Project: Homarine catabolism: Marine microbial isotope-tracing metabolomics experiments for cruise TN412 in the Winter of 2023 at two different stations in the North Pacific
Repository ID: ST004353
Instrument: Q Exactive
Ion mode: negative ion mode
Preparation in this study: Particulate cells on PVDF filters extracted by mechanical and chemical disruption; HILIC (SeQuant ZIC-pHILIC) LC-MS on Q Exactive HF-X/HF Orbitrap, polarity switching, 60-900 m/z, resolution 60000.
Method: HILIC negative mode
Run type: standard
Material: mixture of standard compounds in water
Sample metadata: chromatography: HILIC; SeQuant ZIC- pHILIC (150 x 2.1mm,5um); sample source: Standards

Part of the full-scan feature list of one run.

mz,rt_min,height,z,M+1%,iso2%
150.030,12.34,6.7e4,-,-,-
170.984,12.34,6.3e4,-,-,-
147.030,12.34,4.5e4,-,-,-
188.011,12.35,1.3e5,-,-,-
188.939,12.35,4.8e4,-,-,-
74.024,12.37,1.7e5,-,-,-
152.046,12.37,7.7e4,-,-,-
206.009,12.37,4.8e4,-,-,-
307.080,12.37,4.3e4,-,-,-
66.008,12.39,2.4e5,-,-,-
99.019,12.39,1.1e5,-,-,-
246.002,12.39,6.2e4,-,-,-
174.078,12.39,6.0e4,-,-,-
76.003,12.39,5.1e4,-,-,-
152.534,12.39,4.7e4,-,-,-
148.112,12.39,4.7e4,-,-,-
147.056,12.39,4.1e4,-,-,-
122.035,12.40,2.7e5,-,-,-
107.043,12.40,2.4e5,-,-,-
189.078,12.40,1.3e5,-,-,-
160.051,12.40,1.1e5,-,-,-
119.024,12.40,8.4e4,-,-,-
79.029,12.40,5.7e4,-,-,-
142.040,12.40,4.5e4,-,-,-
116.034,12.40,4.0e4,-,-,-
306.077,12.42,4.1e5,-,-,-
200.094,12.42,6.8e4,-,-,-
354.063,12.42,5.5e4,-,-,-
77.968,12.42,5.2e4,-,-,-
76.969,12.46,4.2e5,-,-,-
107.049,12.48,4.0e4,-,-,-
176.025,12.49,7.5e4,-,-,-
61.004,12.51,6.9e4,-,-,-
353.060,12.52,4.2e5,-,-,-
102.055,12.52,1.9e5,-,-,-
61.027,12.52,6.9e4,-,-,-
186.025,12.52,6.1e4,-,-,-
144.974,12.52,4.0e4,-,-,-
128.034,12.54,1.2e5,-,-,-
168.027,12.54,8.4e4,-,-,-
